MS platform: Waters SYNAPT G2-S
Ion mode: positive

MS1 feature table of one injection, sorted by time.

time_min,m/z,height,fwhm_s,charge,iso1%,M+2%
33.19,611.177,9.1e2,2,-,-,-
33.20,413.265,7.4e2,8,1,38,-
33.21,610.171,8.2e2,3,-,-,-
33.22,150.113,6.4e2,3,-,-,-
33.25,815.687,6.0e2,1,-,-,-
33.25,711.499,5.9e2,2,-,-,-
33.26,361.365,6.3e2,4,-,-,-
33.27,684.207,9.7e2,2,-,-,-
33.28,691.580,9.9e2,7,-,-,-
33.28,612.183,7.8e2,6,-,-,-
33.29,214.919,7.4e2,2,-,-,-
33.34,815.693,6.4e2,4,-,-,-
33.36,611.187,8.5e2,7,-,-,-
33.36,711.502,7.4e2,5,-,-,-
33.36,457.270,6.8e2,13,-,-,-
33.38,612.183,6.5e2,7,-,-,-
33.38,235.170,6.2e2,6,-,-,-
33.43,333.330,6.8e2,4,-,-,-
33.44,301.287,8.3e2,1,1,31,-
33.44,690.569,7.5e2,1,-,-,-
33.47,684.197,6.1e2,2,-,-,-
33.51,690.582,8.9e2,4,-,-,-
33.52,449.789,8.1e2,13,-,-,-
33.53,611.184,6.5e2,4,-,-,-
33.60,301.288,7.6e2,1,-,-,-
33.62,606.368,6.0e2,5,2,48,-
33.63,333.337,7.2e2,5,-,-,-
33.67,279.094,6.7e2,10,-,-,-
33.67,198.940,7.8e2,6,1,19,-
33.68,333.333,8.5e2,6,-,-,-
33.71,133.087,6.1e2,2,-,-,-
33.72,105.964,6.2e2,23,-,-,-
33.73,214.917,9.3e2,10,-,-,-
33.73,628.383,6.2e2,2,2,53,-
33.74,118.087,8.1e2,13,-,-,-
33.75,301.285,7.3e2,8,-,-,-
33.76,628.379,7.6e2,1,-,-,-
33.80,304.299,9.0e2,12,-,-,-
33.80,258.280,6.4e2,7,-,-,-
33.82,584.352,6.5e2,11,2,55,-
